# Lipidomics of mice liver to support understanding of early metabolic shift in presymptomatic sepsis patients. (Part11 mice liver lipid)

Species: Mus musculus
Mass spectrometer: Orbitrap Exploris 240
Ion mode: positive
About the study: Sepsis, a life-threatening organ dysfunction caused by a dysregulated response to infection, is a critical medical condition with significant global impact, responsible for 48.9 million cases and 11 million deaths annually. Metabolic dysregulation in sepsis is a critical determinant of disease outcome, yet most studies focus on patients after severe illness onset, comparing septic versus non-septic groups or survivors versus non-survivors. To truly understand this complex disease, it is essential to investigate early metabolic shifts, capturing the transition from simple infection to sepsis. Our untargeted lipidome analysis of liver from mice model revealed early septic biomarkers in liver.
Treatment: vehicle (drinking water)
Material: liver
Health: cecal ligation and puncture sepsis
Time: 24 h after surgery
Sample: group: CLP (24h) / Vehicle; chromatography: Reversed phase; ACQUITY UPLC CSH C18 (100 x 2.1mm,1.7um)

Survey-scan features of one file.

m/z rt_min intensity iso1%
202.078 10.13 7.1e6 -
805.575 10.13 2.9e6 107
809.586 10.14 2.0e7 -
824.556 10.14 1.0e7 -
826.558 10.14 2.3e6 -
758.571 10.18 3.9e6 41
718.538 10.19 3.5e6 -
1449.092 10.19 2.3e6 102
658.541 10.23 3.0e7 46
812.616 10.23 1.2e7 52
679.470 10.24 1.3e7 49
686.572 10.24 7.6e6 -
663.496 10.25 1.7e7 49
700.588 10.26 3.0e6 49
687.575 10.27 3.6e6 -
774.253 10.40 5.7e6 71
834.220 10.43 1.8e7 75
848.616 10.44 4.8e6 55
712.587 10.44 4.4e6 50
862.251 10.44 3.0e6 82
689.512 10.46 9.2e6 48
614.484 10.46 7.0e6 -
705.486 10.46 6.1e6 -
637.560 10.46 2.4e6 -
684.556 10.47 1.6e7 47
608.525 10.48 2.9e7 43
768.553 10.49 2.2e8 48
613.480 10.49 1.6e7 -
629.454 10.49 1.2e7 39
790.535 10.49 8.9e6 51
1054.351 10.49 6.6e6 100
636.556 10.49 5.3e6 -
806.504 10.49 2.3e6 51
998.289 10.50 1.2e8 95
202.078 10.50 6.0e6 11
706.493 10.50 5.1e6 47
1026.320 10.51 7.5e6 88
744.553 10.52 3.0e6 -
1398.988 10.52 2.6e6 89
1041.335 10.52 2.2e6 -
736.542 10.54 9.0e7 50
663.454 10.54 5.3e7 48
680.480 10.54 3.6e7 48
764.575 10.54 4.3e6 53
750.558 10.54 2.7e6 -
722.527 10.55 1.5e7 49
685.436 10.55 6.5e6 46
664.497 10.55 2.2e6 28
708.512 10.58 3.5e7 51
794.569 10.59 4.9e6 54
701.410 10.61 4.4e6 49
690.603 10.86 5.4e6 51
662.572 10.87 4.3e7 49
634.540 10.89 2.2e8 44
639.496 10.89 8.1e7 44
655.470 10.89 3.8e7 -
676.588 10.89 1.6e7 46
1256.003 10.89 1.2e7 85
202.078 10.89 3.4e6 12
660.556 10.89 2.8e6 61
337.274 10.89 2.5e6 28
617.514 10.91 8.0e6 46
657.473 10.91 5.7e6 32
599.503 10.91 2.5e6 41
766.536 10.92 3.1e6 44
836.616 10.93 3.7e6 54
744.553 10.94 5.1e7 47
656.473 10.94 1.6e7 -
812.616 10.94 1.1e7 54
774.601 10.94 3.4e6 43
834.220 11.41 3.8e6 78
686.572 11.53 3.5e6 45
634.541 11.56 2.5e6 42
658.541 11.58 9.6e6 46
663.496 11.58 7.1e6 46
679.470 11.58 4.8e6 48
800.616 11.73 4.1e6 48
705.485 11.80 5.8e6 -
689.512 11.81 7.8e6 46
684.556 11.84 1.2e7 48
712.587 11.84 5.2e6 50
706.489 11.87 2.8e6 -
759.638 12.05 2.2e6 -
684.203 12.27 3.4e6 66
892.298 12.54 1.2e7 85
789.620 12.55 9.3e6 -
788.616 12.59 1.9e7 -
790.623 12.59 2.6e6 20
660.556 12.75 5.8e6 45
665.512 12.76 4.3e6 44
681.485 12.76 2.8e6 44
688.587 12.77 2.4e6 45
985.237 13.06 2.6e6 88
691.528 13.06 2.2e6 49
686.572 13.08 3.9e6 44
984.237 13.08 2.5e6 -
666.603 13.10 3.8e6 42
610.540 13.11 1.7e8 41
615.496 13.11 7.0e7 41
631.470 13.11 2.1e7 41
1208.002 13.11 1.4e7 80
652.588 13.11 1.2e7 49
575.503 13.11 6.5e6 42
313.274 13.11 4.9e6 20
593.514 13.11 3.7e6 33
677.466 13.11 2.2e6 36
639.575 13.12 1.1e7 25
774.253 13.14 6.0e6 64
667.176 13.14 2.2e6 -
1234.018 13.17 3.5e6 90
1072.307 13.18 2.7e8 99
1129.371 13.19 2.8e7 87
1128.370 13.19 2.4e7 -
1100.338 13.19 1.2e7 107
1114.351 13.19 5.8e6 107
202.078 13.20 1.4e7 9
814.633 13.20 4.5e6 39
1040.299 13.20 3.8e6 80
203.086 13.20 3.1e6 -
703.482 13.20 2.9e6 48
657.485 13.21 3.3e7 43
601.518 13.21 1.7e7 36
337.274 13.21 8.0e6 20
339.289 13.21 7.4e6 29
984.236 13.21 6.7e6 91
636.556 13.22 6.0e8 45
641.511 13.22 1.2e8 44
664.587 13.22 4.5e7 44
1260.034 13.22 2.6e7 88
678.603 13.22 2.3e7 44
619.529 13.22 1.7e7 44
848.272 13.22 1.1e7 73
662.571 13.22 1.0e7 43
746.570 13.22 3.5e6 47
692.618 13.23 7.7e6 49
799.669 13.27 2.8e6 53
796.585 13.28 2.5e6 57
773.653 13.29 2.5e6 52
536.613 13.29 2.5e6 44
662.572 13.33 5.4e6 43
667.528 13.33 4.4e6 43
686.572 13.35 2.3e6 43
1044.204 13.38 2.3e6 98
1012.267 13.48 2.5e6 85
984.237 13.49 7.3e6 93
1040.299 13.49 3.0e6 95
629.512 13.53 2.4e6 39
624.556 13.53 2.2e6 41
691.527 13.54 6.6e6 48
924.270 13.54 6.3e6 83
707.501 13.54 3.6e6 -
686.572 13.55 6.6e6 48
708.510 13.55 2.8e6 -
966.317 13.57 4.9e7 92
1022.380 13.57 2.2e6 86
982.258 13.58 3.4e6 99
650.572 13.58 3.1e6 41
655.527 13.58 2.9e6 45
693.542 13.59 3.5e6 50
709.515 13.59 3.2e6 39
688.587 13.60 3.7e6 59
1146.326 13.61 2.2e8 109
813.684 13.61 9.2e7 56
1202.389 13.61 1.7e7 111
835.666 13.61 1.7e7 57
1174.356 13.61 1.2e7 90
202.078 13.61 9.6e6 10
1188.366 13.61 4.5e6 112
203.086 13.61 2.4e6 -
851.640 13.61 2.4e6 48
787.668 13.62 6.8e7 51
809.651 13.62 1.1e7 57
924.270 13.63 2.8e6 86
758.222 13.65 9.4e6 70
591.496 13.66 1.4e7 40
1160.002 13.66 5.3e6 74
607.470 13.66 5.2e6 38
586.541 13.66 3.8e6 43
551.503 13.66 3.1e6 39
1186.018 13.68 3.2e6 82
612.556 13.71 5.9e7 40
617.511 13.71 4.0e7 40
1212.034 13.71 1.3e7 82
633.486 13.71 1.3e7 42
654.603 13.71 7.0e6 48
577.519 13.71 4.2e6 41
641.590 13.71 3.4e6 26
595.530 13.71 2.9e6 45
313.274 13.71 2.4e6 24
668.615 13.71 2.3e6 47
680.480 13.72 2.5e6 -
662.572 13.73 2.2e7 46
667.527 13.73 1.3e7 47
922.290 13.73 8.8e6 85
690.603 13.73 4.2e6 53
683.501 13.73 4.2e6 45
704.618 13.73 2.8e6 45
1238.049 13.74 5.9e6 82
638.572 13.77 1.3e8 45
1264.065 13.77 1.5e7 85
